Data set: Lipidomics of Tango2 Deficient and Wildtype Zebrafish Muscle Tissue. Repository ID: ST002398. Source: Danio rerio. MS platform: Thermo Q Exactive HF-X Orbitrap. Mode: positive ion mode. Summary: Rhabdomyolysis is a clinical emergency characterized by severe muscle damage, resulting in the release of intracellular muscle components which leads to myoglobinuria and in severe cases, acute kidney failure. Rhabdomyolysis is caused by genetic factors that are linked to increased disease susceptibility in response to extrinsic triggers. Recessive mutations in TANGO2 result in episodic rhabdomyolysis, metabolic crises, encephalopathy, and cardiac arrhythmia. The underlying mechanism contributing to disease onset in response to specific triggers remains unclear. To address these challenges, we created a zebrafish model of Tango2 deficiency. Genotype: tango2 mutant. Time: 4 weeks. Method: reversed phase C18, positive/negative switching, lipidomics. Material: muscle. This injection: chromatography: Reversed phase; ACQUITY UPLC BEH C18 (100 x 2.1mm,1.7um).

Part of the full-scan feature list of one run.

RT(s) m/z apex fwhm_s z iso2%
359 293.0857 4.8e5 225 - -
360 681.4955 3.4e6 9 2 -
360 256.2274 2.0e6 15 1 -
360 679.4126 1.8e6 26 1 -
360 284.2950 1.7e6 15 1 -
360 872.5824 1.6e6 9 1 -
360 311.2947 1.4e6 13 1 -
360 262.2356 1.2e6 13 1 -
360 932.6022 9.9e5 19 1 -
360 836.5823 8.2e5 16 1 -
360 483.3681 7.4e5 20 - -
360 436.3405 6.4e5 12 - -
360 278.2095 6.4e5 12 - -
360 238.2168 5.9e5 12 - -
360 278.2304 5.1e5 9 - -
360 293.2840 4.9e5 12 - -
360 294.2044 4.6e5 10 - -
362 659.4824 3.7e6 9 2 -
362 682.6541 2.5e6 228 - -
362 1300.9318 2.1e6 9 1 29
362 368.3527 2.1e6 10 1 -
362 423.3450 1.4e6 13 1 -
362 254.2117 5.8e5 15 - -
362 854.5923 5.5e5 19 1 -
362 524.4527 5.3e5 16 - -
362 237.1851 4.9e5 16 - -
362 517.4239 4.9e5 19 - -
363 407.3710 1.9e6 9 - -
365 310.3106 7.1e6 13 1 -
365 637.4690 4.3e6 9 2 -
365 1256.9053 2.3e6 9 1 27
365 316.3189 1.6e6 13 - -
365 932.5522 6.4e5 7 - -
366 663.4179 1.6e6 33 - -
367 362.2990 8.4e5 21 2 -
367 351.2896 7.6e5 13 - -
369 615.4558 3.8e6 9 2 -
369 1212.8784 2.8e6 7 1 25
369 699.6040 1.2e6 119 - -
369 552.4030 8.8e5 13 - -
